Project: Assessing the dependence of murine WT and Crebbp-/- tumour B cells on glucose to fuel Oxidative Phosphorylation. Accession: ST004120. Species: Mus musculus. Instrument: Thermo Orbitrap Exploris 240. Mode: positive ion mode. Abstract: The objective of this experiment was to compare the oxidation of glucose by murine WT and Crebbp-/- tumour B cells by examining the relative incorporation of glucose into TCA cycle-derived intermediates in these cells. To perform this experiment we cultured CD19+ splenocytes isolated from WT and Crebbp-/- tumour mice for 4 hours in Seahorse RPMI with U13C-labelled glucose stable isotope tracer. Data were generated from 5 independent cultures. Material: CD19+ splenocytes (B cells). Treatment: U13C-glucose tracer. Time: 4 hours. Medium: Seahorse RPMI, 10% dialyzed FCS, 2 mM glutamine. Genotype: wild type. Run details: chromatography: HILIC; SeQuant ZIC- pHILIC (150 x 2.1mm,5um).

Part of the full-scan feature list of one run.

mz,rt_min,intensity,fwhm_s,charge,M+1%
311.034,8.49,1.6e5,10,-,-
213.018,8.49,1.5e5,15,-,-
333.028,8.49,1.5e5,10,-,-
367.102,8.49,1.1e5,12,-,-
212.089,8.51,4.4e5,16,-,-
389.097,8.51,2.6e5,15,-,-
245.113,8.51,1.0e5,9,-,-
197.041,8.51,8.6e4,16,-,-
219.023,8.51,5.9e4,12,-,-
254.045,8.51,5.8e4,17,-,-
352.055,8.51,4.3e4,19,-,-
194.085,8.52,9.3e5,11,-,-
318.177,8.52,4.7e4,7,-,-
383.080,8.54,1.1e5,15,-,-
358.122,8.55,2.3e5,8,1,19
336.140,8.55,1.7e5,8,-,-
235.000,8.55,9.8e4,10,-,-
199.990,8.55,6.8e4,13,-,-
354.036,8.55,4.4e4,31,-,-
261.160,8.60,5.5e4,43,-,-
450.158,8.62,7.5e4,8,-,-
89.071,8.62,5.5e4,71,-,-
209.069,8.62,5.0e4,73,-,-
245.074,8.62,4.6e4,7,-,-
286.201,8.63,4.7e4,69,-,-
355.011,8.65,4.6e4,14,-,-
193.095,8.66,1.7e5,40,-,-
261.121,8.66,1.1e5,31,-,-
343.164,8.66,6.8e4,34,-,-
205.082,8.66,6.1e4,8,-,-
400.888,8.66,4.4e4,25,-,-
252.049,8.68,6.3e4,17,-,-
331.202,8.68,5.0e4,152,-,-
406.189,8.69,3.6e5,34,-,-
511.733,8.69,1.6e5,33,-,-
560.079,8.69,6.5e4,8,-,-
565.096,8.69,5.5e4,7,-,-
489.115,8.71,8.8e4,9,-,-
421.174,8.71,8.7e4,34,-,-
194.085,8.73,7.9e5,5,-,-
